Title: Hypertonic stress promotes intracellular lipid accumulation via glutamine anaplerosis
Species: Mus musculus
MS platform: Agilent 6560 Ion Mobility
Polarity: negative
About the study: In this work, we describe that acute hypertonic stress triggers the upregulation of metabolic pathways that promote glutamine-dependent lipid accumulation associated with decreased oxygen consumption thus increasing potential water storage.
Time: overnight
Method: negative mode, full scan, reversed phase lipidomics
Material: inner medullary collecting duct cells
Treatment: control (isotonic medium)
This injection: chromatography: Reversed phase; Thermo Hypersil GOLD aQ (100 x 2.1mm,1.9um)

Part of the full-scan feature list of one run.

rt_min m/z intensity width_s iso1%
12.67 862.5906 3.5e5 7 49
12.67 1532.1013 4.4e4 15 68
12.67 840.5765 3.3e4 16 46
12.68 773.5348 9.0e5 11 70
12.68 696.4968 3.0e5 8 45
12.70 873.5496 2.1e5 8 54
12.73 828.5758 1.1e6 15 48
12.73 896.5640 2.8e4 13 -
12.73 782.4981 2.4e4 11 52
12.75 761.5182 3.0e5 13 26
12.75 897.5782 2.8e4 10 47
12.77 845.5503 6.8e4 20 51
12.77 665.6074 2.4e4 34 53
12.78 810.5631 6.5e5 6 52
12.78 911.5643 4.7e4 7 57
12.80 787.5585 1.1e5 10 -
12.80 816.5160 2.7e4 20 54
12.82 787.5451 9.3e4 11 -
12.82 1514.1177 3.5e4 12 77
12.82 1563.1605 2.8e4 7 97
12.83 764.5421 1.4e5 8 46
12.83 1581.1729 3.6e4 17 95
12.83 1529.1476 3.5e4 11 -
12.85 722.5128 5.6e6 7 44
12.85 748.5286 2.3e6 12 48
12.85 1475.1158 3.6e5 7 91
12.85 750.5797 1.5e5 4 23
12.85 1446.0301 9.7e4 6 93
12.85 1472.0462 8.2e4 8 94
12.85 1555.1623 4.9e4 11 87
12.85 752.5281 4.7e4 14 -
12.85 1498.0645 3.0e4 10 94
12.87 797.6042 9.0e6 10 43
12.87 796.5973 4.5e5 10 -
12.87 1550.2067 2.8e5 8 90
12.87 775.5470 2.6e5 21 -
12.87 1501.1312 1.5e5 9 92
12.87 865.5925 8.8e4 10 55
12.87 737.5817 6.4e4 10 46
12.87 1549.1978 3.4e4 8 -
12.88 1462.1534 2.5e4 7 86
12.90 709.5511 3.5e5 8 41
12.90 734.5331 1.3e5 11 44
12.90 1640.1643 3.0e4 10 92
12.90 1513.1230 3.0e4 14 -
12.90 708.5447 2.5e4 7 -
12.92 1543.1485 4.1e4 11 95
12.93 801.5648 2.6e5 16 -
12.93 702.5074 5.3e4 9 46
12.93 1614.1481 4.8e4 8 89
12.93 849.5521 3.1e4 9 55
12.93 1425.0940 2.7e4 8 83
12.95 861.5495 1.6e6 8 48
12.95 790.5549 6.2e5 13 48
12.95 878.5904 2.5e5 9 57
12.95 871.5693 1.4e5 9 54
12.95 663.5723 6.0e4 8 52
12.95 1504.1435 3.8e4 16 -
12.97 672.4971 6.0e5 9 41
12.97 904.6056 3.4e4 10 60
12.97 1516.1095 2.3e4 9 96
12.98 750.5434 1.1e6 11 43
12.98 816.5752 3.2e5 13 49
12.98 786.5328 2.2e5 14 -
12.98 1565.1808 3.3e4 8 91
12.98 1545.1430 2.7e4 14 -
12.98 1591.1953 2.6e4 10 96
13.00 724.5281 1.1e6 7 43
13.00 591.5712 7.5e4 26 43
13.00 728.5236 7.3e4 18 47
13.00 795.5302 5.1e4 8 54
13.00 1518.1194 3.8e4 8 86
13.00 1492.1038 2.8e4 8 104
13.02 812.5808 1.5e6 9 48
13.02 838.5964 1.2e6 10 52
13.02 864.6106 2.2e5 10 62
13.02 906.5870 2.3e4 11 50
13.03 787.5411 1.1e5 22 -
13.03 821.5515 7.4e4 12 51
13.03 648.4964 2.9e4 8 40
13.07 582.5103 3.0e6 7 38
13.07 736.5493 9.2e5 10 43
13.07 761.5412 3.1e5 16 -
13.07 913.5797 2.1e5 10 54
13.07 536.5045 2.0e5 7 38
13.08 760.5276 6.5e5 31 -
13.08 674.5114 2.5e5 9 39
13.08 847.5692 1.0e5 12 49
13.08 599.4999 5.2e4 8 41
13.08 827.5817 3.7e4 22 -
13.08 165.0190 3.5e4 20 -
13.08 572.4809 3.3e4 8 39
13.11 740.5230 3.9e5 9 49
13.11 700.5263 1.5e5 16 -
13.11 608.5257 3.6e4 10 40
13.11 1579.1134 2.4e4 8 101
13.13 887.5650 4.5e6 7 51
13.13 698.5123 3.4e5 17 44
13.13 710.5125 8.9e4 8 48
13.13 1605.1277 7.5e4 8 86
